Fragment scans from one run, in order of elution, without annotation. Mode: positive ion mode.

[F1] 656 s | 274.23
256.9979 | 17
256.0670 | 55
246.1435 | 6
232.0569 | 5
230.0446 | 4
228.0901 | 9
225.0848 | 10
215.1184 | 100
214.0940 | 24
183.0427 | 27
182.0542 | 6
161.0408 | 6
114.9298 | 19
113.9512 | 40

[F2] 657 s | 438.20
421.0612 | 7
420.1114 | 23
419.1354 | 4
402.1611 | 5
394.1527 | 5
377.2438 | 13
376.1668 | 100
340.2839 | 23
260.1968 | 11
242.2120 | 6

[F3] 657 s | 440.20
423.0298 | 14
422.1766 | 53
421.1976 | 11
405.1480 | 7
404.3549 | 10
396.2101 | 6
395.1368 | 5
394.0826 | 5
379.1852 | 17
378.1793 | 100
377.1395 | 33
341.2002 | 9
340.2450 | 21
260.1742 | 13
242.3017 | 5

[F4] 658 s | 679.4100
662.1017 | 33
661.0902 | 100
660.3156 | 6
647.0287 | 4
643.2577 | 10
635.1666 | 19
625.1713 | 6
618.2623 | 4
616.9501 | 7

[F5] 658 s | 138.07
119.9880 | 42
111.0175 | 6
110.0407 | 33
108.9447 | 5
97.0223 | 18
95.9792 | 100
94.0855 | 5

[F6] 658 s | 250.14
233.1237 | 8
232.0489 | 100
222.0959 | 10
213.9627 | 5
206.0484 | 92
204.0508 | 32
190.1043 | 7
176.0627 | 4
137.9223 | 60

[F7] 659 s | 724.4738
715.2946 | 15
714.6931 | 7
707.2178 | 24
706.0891 | 100
701.8049 | 11
694.1979 | 6
692.3950 | 7
689.2796 | 7
688.3565 | 28
680.3124 | 9
679.2624 | 46
671.4351 | 5
663.0342 | 7
662.2173 | 8
644.2803 | 4
591.1539 | 6
559.8622 | 7
538.1989 | 5
353.1741 | 7

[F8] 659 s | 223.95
207.0110 | 20
206.0351 | 100
205.0495 | 75
196.0809 | 9
195.0319 | 11
193.1973 | 7
182.0068 | 9
181.0764 | 14
180.0878 | 5
178.9738 | 8
178.0241 | 16
176.9635 | 15
167.0413 | 7
166.0853 | 8
164.9624 | 12
164.0234 | 12
162.9716 | 13
149.0167 | 8
135.0653 | 5
123.9136 | 7
121.0748 | 5
106.9556 | 5

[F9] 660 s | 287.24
270.2222 | 8
269.0421 | 20
214.0749 | 9
141.9923 | 100
125.0032 | 12

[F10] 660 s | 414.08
397.0198 | 11
396.0747 | 100
395.2081 | 24
379.1021 | 7
377.9862 | 6
370.1662 | 5
369.1108 | 5
368.1435 | 7
354.0537 | 10
336.0605 | 6
286.1155 | 26
268.0935 | 74
226.1020 | 7
208.0726 | 8
185.9599 | 5

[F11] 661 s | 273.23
256.0786 | 19
255.0263 | 100
245.0992 | 11
231.0426 | 6
229.0552 | 7
227.0387 | 17
224.1815 | 6
214.1022 | 71
182.0622 | 13
160.1165 | 5
113.9627 | 39

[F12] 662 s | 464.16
447.0659 | 22
446.2178 | 100
445.1946 | 59
428.9791 | 15
428.1991 | 18
427.0544 | 9
421.2340 | 6
420.0582 | 18
419.1195 | 13
418.1344 | 6
417.1146 | 10
416.4587 | 5
403.2371 | 8
402.1779 | 8
400.1972 | 5
384.2983 | 4
289.2204 | 7

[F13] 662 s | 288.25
271.0536 | 18
270.0980 | 64
260.0411 | 7
244.0402 | 8
242.9996 | 5
242.1221 | 14
228.1185 | 6
215.1328 | 5
214.0786 | 11
143.0037 | 32
141.9844 | 100
125.9087 | 5
125.0411 | 14

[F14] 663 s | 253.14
236.0527 | 6
235.0112 | 100
225.1203 | 10
216.9788 | 15
211.1306 | 7
207.0382 | 17
195.0428 | 12
193.0635 | 10

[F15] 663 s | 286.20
268.9728 | 35
268.0025 | 100
258.1490 | 13
257.0829 | 6
256.1813 | 18
254.1369 | 5
251.0612 | 6
243.1422 | 5
242.0926 | 15
240.8770 | 5
240.1433 | 19
227.0493 | 73
225.9887 | 7
214.1030 | 5
204.1666 | 4
124.9638 | 11
84.9214 | 33

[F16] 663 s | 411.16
402.3458 | 5
394.1233 | 32
393.1247 | 100
392.2967 | 17
383.1830 | 8
375.1312 | 26
367.1624 | 9
365.9921 | 10
365.0747 | 15
352.2194 | 6
346.9509 | 9

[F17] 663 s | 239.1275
221.9330 | 6
221.0357 | 100
211.0234 | 9
203.1300 | 7
196.9858 | 4
192.9885 | 10
179.0182 | 11
164.9351 | 4

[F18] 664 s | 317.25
300.1754 | 7
299.1013 | 36
273.0692 | 4
271.0866 | 5
258.1759 | 19
257.1722 | 44
251.1827 | 10
225.1273 | 5
160.1161 | 9
158.0745 | 100
156.0717 | 6
130.0605 | 6
128.0275 | 6
115.9542 | 19

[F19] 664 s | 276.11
259.0711 | 19
258.0433 | 100
248.0689 | 11
244.1350 | 8
241.1094 | 9
233.9279 | 5
233.1508 | 5
232.0610 | 10
231.0319 | 9
230.0764 | 26
215.9187 | 9
176.1319 | 32

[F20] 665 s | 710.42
693.0901 | 100
692.0874 | 62
675.2190 | 14
674.1191 | 18
666.3423 | 14
648.1669 | 6
647.2567 | 5
587.1613 | 5
485.1162 | 4
411.2416 | 6
323.0436 | 4

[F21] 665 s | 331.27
314.0913 | 33
313.1113 | 100
303.0580 | 7
299.0622 | 4
295.0517 | 12
287.2079 | 10
286.0953 | 8
285.0920 | 18
283.2351 | 15
275.1732 | 31
271.1696 | 10
269.2508 | 6
268.1823 | 6
267.1168 | 5
259.0794 | 6
258.2749 | 10
257.1741 | 63
251.1329 | 36
239.1982 | 8
169.0560 | 8
146.0195 | 11
112.0280 | 5

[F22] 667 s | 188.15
173.0619 | 7
170.9198 | 26
170.0993 | 100
160.1359 | 21
145.9450 | 16
141.9598 | 25
140.0672 | 7
128.1186 | 14
125.9975 | 25

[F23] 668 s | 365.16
348.1743 | 14
346.9902 | 100
346.1725 | 23
337.0039 | 5
332.9029 | 4
329.0998 | 18
321.1112 | 7
320.1907 | 8
319.0637 | 18
305.0012 | 5
303.0718 | 5
301.2578 | 5

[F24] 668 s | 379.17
370.6787 | 6
362.0998 | 11
361.0724 | 100
360.2470 | 17
351.0366 | 7
347.0479 | 5
343.0439 | 14
335.1492 | 8
334.1894 | 5
333.1170 | 14
319.1124 | 6
317.0215 | 4
315.1177 | 7

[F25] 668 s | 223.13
206.0440 | 10
205.0428 | 100
195.0331 | 14
187.2063 | 10
181.0178 | 16
178.9459 | 10
177.0283 | 21
164.9515 | 18
163.1218 | 14
124.0155 | 5

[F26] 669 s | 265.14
248.1175 | 7
247.0566 | 100
237.1993 | 11
229.1361 | 5
223.0477 | 9
221.0095 | 6
218.9858 | 17
209.0794 | 5
207.2131 | 5
205.1068 | 8

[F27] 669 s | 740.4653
723.1964 | 100
722.1772 | 60
705.1503 | 11
704.1060 | 16
696.3813 | 6
686.0952 | 6
679.3732 | 4
678.0049 | 4

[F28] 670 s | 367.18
350.0215 | 15
349.1302 | 100
348.2216 | 20
331.0798 | 18
323.1819 | 6
322.1918 | 5
321.0820 | 19
320.1521 | 6
303.2552 | 6

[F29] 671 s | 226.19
209.0958 | 53
208.0285 | 45
198.1521 | 7
191.0794 | 6
184.1684 | 100
180.1406 | 8
167.0546 | 11
166.1581 | 48
112.9634 | 9
85.9740 | 20
82.9194 | 6
80.9622 | 7
72.0354 | 7

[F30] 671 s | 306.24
306.2388 | 18
289.0857 | 5
288.0875 | 24
260.1037 | 5
166.0577 | 100

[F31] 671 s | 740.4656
724.2191 | 100
723.1630 | 85
706.0823 | 9
705.0942 | 13
697.2386 | 8
679.3643 | 5
661.2258 | 6
636.3140 | 4
635.1791 | 4

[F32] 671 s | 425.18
408.1425 | 20
407.0631 | 100
406.3192 | 26
397.2612 | 4
390.1576 | 4
389.0709 | 18
388.1896 | 5
381.2523 | 9
380.0603 | 8
379.0466 | 9
365.1535 | 5
363.1626 | 6
345.0545 | 4

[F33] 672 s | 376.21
359.1935 | 21
358.1276 | 100
357.2391 | 7
341.0732 | 4
340.1475 | 10
332.1959 | 25
330.1886 | 8
316.2600 | 4
302.0735 | 6
234.1772 | 8
206.1484 | 16

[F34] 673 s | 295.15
278.2492 | 8
276.9732 | 100
276.1320 | 10
267.1161 | 5
263.1392 | 4
259.0585 | 11
253.1470 | 4
251.0094 | 6
250.1846 | 6
249.0076 | 12
235.1067 | 5
230.9289 | 5

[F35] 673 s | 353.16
336.0413 | 11
335.1011 | 100
334.1561 | 16
317.0453 | 22
309.1166 | 5
308.1175 | 6
307.0420 | 9
289.2444 | 4

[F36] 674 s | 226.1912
210.0680 | 20
209.0524 | 100
199.0934 | 15
195.0185 | 6
191.2035 | 7
185.0217 | 26
184.1277 | 14
181.0096 | 11
171.0143 | 4
168.1400 | 9
167.1561 | 25
166.2015 | 8
125.0854 | 4
113.1059 | 6

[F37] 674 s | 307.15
289.0622 | 30
288.1841 | 9
271.1106 | 4
167.0856 | 12
166.0877 | 100

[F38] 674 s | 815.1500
805.9500 | 6
798.2579 | 11
797.1665 | 100
796.2856 | 64
783.1622 | 9
779.1225 | 16
771.1542 | 8
770.2622 | 9
768.3887 | 6
760.8257 | 5
753.1225 | 8
752.3982 | 7
741.3486 | 6
727.3978 | 7
715.2771 | 5
699.0884 | 7
632.1110 | 7
561.0952 | 7
543.6276 | 5
520.3705 | 6
495.2303 | 5
466.3285 | 14

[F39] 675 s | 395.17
378.0418 | 15
377.1380 | 100
376.3409 | 6
367.1984 | 5
359.1432 | 16
351.1496 | 10
350.1235 | 4
349.1654 | 18
335.0870 | 9
333.1059 | 4
331.1602 | 8
317.0785 | 4

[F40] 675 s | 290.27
273.0555 | 23
272.0733 | 100
262.0621 | 12
258.0256 | 4
254.8889 | 5
254.0097 | 4
248.1720 | 8
247.1272 | 5
246.0331 | 14
245.1178 | 5
244.1078 | 20
230.0895 | 10
227.9601 | 5
226.1223 | 4
96.9261 | 8

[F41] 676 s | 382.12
373.0571 | 6
365.1794 | 35
364.0507 | 100
363.4045 | 6
354.2286 | 4
349.9643 | 5
347.0074 | 12
346.0463 | 16
338.0169 | 8
337.1080 | 10
336.1329 | 12
322.1956 | 8
321.2158 | 4
320.2472 | 5
319.1579 | 5
310.2184 | 5

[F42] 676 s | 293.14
276.0876 | 16
275.0785 | 100
274.1916 | 14
265.1373 | 12
261.1190 | 4
257.0491 | 10
251.2822 | 5
249.1515 | 10
248.1935 | 7
247.1034 | 24
246.1937 | 7
233.0008 | 10
232.0419 | 4
231.1411 | 6
229.1739 | 5
219.0747 | 5

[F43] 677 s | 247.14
230.0877 | 96
229.0528 | 44
219.0704 | 11
212.0788 | 14
205.0642 | 4
204.1708 | 4
203.0447 | 6
202.1115 | 100
201.0154 | 5
191.1093 | 6
187.0155 | 5

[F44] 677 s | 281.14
264.1585 | 8
263.0630 | 100
253.0758 | 7
244.9744 | 15
239.1844 | 4
237.0408 | 7
235.0663 | 15
221.0858 | 5
217.1410 | 5

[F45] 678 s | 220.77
204.0435 | 8
203.0720 | 100
201.9753 | 51
193.0706 | 13
192.0498 | 10
178.9980 | 15
178.0699 | 13
176.9769 | 12
175.9707 | 6
175.0114 | 13
174.0390 | 8
161.9867 | 4
160.9531 | 7

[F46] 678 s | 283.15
265.8876 | 8
265.0637 | 100
264.1969 | 5
255.1295 | 9
247.1284 | 17
241.1490 | 4
239.0719 | 7
238.1274 | 6
237.0277 | 17
223.0945 | 10

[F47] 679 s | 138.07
120.9578 | 5
119.8951 | 51
111.0793 | 10
110.0064 | 47
108.1201 | 6
95.9258 | 100
82.0238 | 25
70.0050 | 4
55.0781 | 5

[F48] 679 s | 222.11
205.0500 | 8
204.0082 | 100
194.1939 | 8
180.1201 | 6
178.1693 | 8
177.1057 | 5
176.1719 | 6
162.0760 | 16

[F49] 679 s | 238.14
220.9418 | 10
219.9576 | 100
210.1714 | 8
206.1275 | 4
196.1491 | 5
192.1102 | 9
178.1084 | 6

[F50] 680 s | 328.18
319.0264 | 5
311.0049 | 63
310.0335 | 100
300.2041 | 6
296.2108 | 5
293.0559 | 12
292.0756 | 6
285.1218 | 4
284.1446 | 11
283.1348 | 7
282.1489 | 13
268.2267 | 7
266.0462 | 5
264.0658 | 9
254.1654 | 9
215.2205 | 8

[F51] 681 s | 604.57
595.7784 | 10
587.1865 | 76
586.2148 | 100
585.6119 | 9
573.5792 | 4
572.3580 | 5
568.9796 | 15
568.1651 | 20
561.2734 | 6
560.2640 | 15
559.2119 | 9
557.9384 | 4
550.9312 | 7
545.1911 | 5
542.1594 | 8
524.3436 | 7
522.2036 | 4
442.1025 | 4

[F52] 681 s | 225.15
225.1494 | 13
208.0222 | 12
207.0616 | 100
197.1049 | 9
189.1328 | 9
183.0624 | 6
181.0626 | 5
179.0509 | 11
165.0614 | 8
124.9531 | 11
123.0778 | 27
84.9326 | 10

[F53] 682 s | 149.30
130.9807 | 64
125.8977 | 4
120.9335 | 100
107.9408 | 17
107.1229 | 29
105.0998 | 7
92.8703 | 10

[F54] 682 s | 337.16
320.0624 | 10
319.1018 | 100
318.2705 | 7
309.0829 | 4
301.0526 | 15
293.0520 | 7
291.0907 | 11
277.1233 | 4
275.1872 | 6
273.2069 | 5

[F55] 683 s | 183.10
166.0075 | 10
165.0403 | 100
155.0391 | 28
147.0062 | 11
141.8802 | 26
141.1126 | 8
139.0682 | 14
136.9781 | 45
125.1292 | 8
123.1065 | 12
121.0337 | 24
108.9788 | 8
94.9517 | 10

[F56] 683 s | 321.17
304.0278 | 6
303.0589 | 100
293.0295 | 7
285.0933 | 13
277.0446 | 8
275.1232 | 14
261.2002 | 10
259.1211 | 7

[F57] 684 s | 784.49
775.0455 | 4
767.1746 | 100
766.2847 | 74
765.6585 | 5
749.2689 | 7
748.2284 | 25
740.2361 | 12
722.2611 | 14
353.1610 | 5

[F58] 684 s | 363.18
346.0703 | 13
345.0835 | 100
344.0971 | 13
327.0922 | 15
319.1089 | 8
318.1741 | 7
317.1684 | 14
301.1634 | 5
299.2063 | 8

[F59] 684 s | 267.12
249.0023 | 100
239.1606 | 8
231.0715 | 17
225.1875 | 9
223.2490 | 7
221.1717 | 17
210.9687 | 4
207.1222 | 6
202.9167 | 5

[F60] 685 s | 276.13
259.0808 | 31
257.9824 | 100
248.0059 | 9
244.0696 | 8
240.1838 | 7
232.0345 | 8
231.0464 | 6
230.0834 | 18
218.0852 | 5
215.9455 | 8
206.1573 | 4
202.1455 | 5

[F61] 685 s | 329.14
312.0939 | 12
311.0123 | 100
301.1258 | 6
292.9271 | 26
285.1049 | 10
283.0521 | 14
269.1498 | 4
267.0530 | 4
265.0955 | 11

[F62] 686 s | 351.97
335.0506 | 9
334.1344 | 34
333.0847 | 22
306.1445 | 5
305.0311 | 5
292.9432 | 100

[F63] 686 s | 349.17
331.9823 | 10
331.0757 | 100
330.1603 | 8
313.1360 | 14
305.1660 | 8
304.0797 | 5
303.1466 | 14
290.8287 | 74
289.1694 | 5
287.0317 | 5
285.0426 | 4

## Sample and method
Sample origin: Spheciospongia vesparium
Instrument: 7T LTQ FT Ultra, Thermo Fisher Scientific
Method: reverse phase LC, positive ESI, FT-ICR
Material: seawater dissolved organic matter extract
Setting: near-shore hard bottom reef
Treatment: inhalant reef water
Study: MetaboLights MTBLS281 - GNPS Sponge exhalent seawater contains a unique chemical profile of dissolved organic matter
Accession: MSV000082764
